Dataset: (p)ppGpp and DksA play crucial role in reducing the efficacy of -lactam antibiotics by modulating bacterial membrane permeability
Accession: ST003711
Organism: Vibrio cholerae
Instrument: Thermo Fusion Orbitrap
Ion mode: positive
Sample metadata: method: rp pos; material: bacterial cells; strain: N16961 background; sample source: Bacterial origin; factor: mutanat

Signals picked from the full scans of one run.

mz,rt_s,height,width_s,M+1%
120.0198,559,1.1e4,112,-
233.1539,559,1.0e4,7,-
253.1800,559,8.1e3,23,-
569.5700,559,6.6e3,11,-
177.1274,561,4.0e4,9,-
393.2975,561,2.8e4,20,-
504.3062,561,2.7e4,16,-
205.1222,561,2.5e4,7,-
175.1115,561,1.8e4,5,-
263.1641,561,1.2e4,41,-
216.1289,561,6.8e3,55,-
267.1593,563,4.4e4,7,-
257.1513,563,1.1e4,12,-
393.1883,565,1.8e4,11,-
394.3469,565,9.8e3,28,-
658.4765,566,4.3e4,7,-
467.1591,566,1.7e4,12,-
372.3190,566,1.6e4,110,-
217.1588,566,1.1e4,11,-
214.2529,568,2.7e4,7,-
87.0442,570,3.2e4,9,-
115.1118,570,2.9e4,12,-
183.1380,570,2.2e4,50,-
165.1274,572,3.1e4,25,-
263.0562,572,2.5e4,14,-
167.1431,572,1.9e4,97,-
208.1544,572,1.0e4,32,-
341.3163,573,2.7e4,7,-
263.1253,573,2.6e4,7,-
147.1200,573,1.9e4,32,-
277.0718,573,1.8e4,14,-
239.1252,573,1.8e4,12,-
194.1176,573,1.7e4,53,-
245.1510,573,1.5e4,7,-
442.3009,573,1.1e4,7,-
270.2793,573,1.1e4,16,-
103.9782,573,9.9e3,14,-
148.9755,573,9.8e3,9,-
90.0551,573,8.6e3,34,-
501.3764,573,7.5e3,12,-
255.0588,575,3.5e4,9,-
407.3015,575,3.3e4,14,-
227.2006,575,2.5e4,19,-
325.2713,575,2.3e4,12,-
478.3680,575,2.3e4,19,-
205.1224,575,2.1e4,11,-
303.2894,575,1.6e4,11,-
219.1381,575,1.5e4,18,-
371.1628,575,1.4e4,39,-
140.0319,575,1.2e4,34,-
153.0910,575,1.0e4,16,-
249.1097,577,3.7e4,9,-
249.1489,577,3.2e4,7,-
141.0911,577,1.8e4,28,-
426.2616,577,1.4e4,12,-
273.2061,577,1.2e4,7,-
457.3502,577,8.0e3,7,-
379.2816,579,1.7e4,14,-
172.1696,581,4.1e4,12,-
237.1489,581,3.1e4,11,-
186.1853,581,2.3e4,7,-
107.0856,581,1.0e4,12,-
120.9807,581,9.8e3,11,-
221.1173,582,4.2e4,9,-
189.1274,582,2.6e4,18,-
207.1378,582,2.0e4,14,-
251.1280,584,3.4e4,11,-
255.1355,584,2.1e4,7,-
451.3395,584,1.5e4,21,-
333.3000,584,1.2e4,326,-
109.0761,584,1.1e4,27,-
704.4861,584,8.9e3,19,-
237.1458,586,2.6e4,23,-
253.1802,586,1.8e4,25,-
678.4706,586,1.6e4,19,-
289.1797,586,1.3e4,28,-
154.1308,586,1.1e4,16,-
213.1250,588,2.4e4,9,-
242.2478,588,2.0e4,9,-
357.1471,588,1.8e4,53,-
808.4344,588,1.3e4,32,-
199.0941,588,1.3e4,37,-
282.2793,588,1.0e4,9,-
187.1118,589,2.8e4,12,-
788.5180,589,1.9e4,42,-
144.0656,589,1.5e4,76,-
202.0331,589,1.1e4,46,-
150.1125,591,4.1e4,117,-
495.4408,591,1.5e4,37,-
151.0452,591,1.4e4,108,-
313.1987,591,1.2e4,14,-
120.0198,591,1.1e4,35,-
253.1409,593,3.7e4,9,-
203.1067,593,1.6e4,32,-
329.1724,593,1.4e4,12,-
162.9737,593,1.2e4,106,-
206.1023,593,1.1e4,18,-
765.4651,595,2.3e4,48,49
328.3209,595,2.3e4,14,-
337.0749,595,2.2e4,14,-
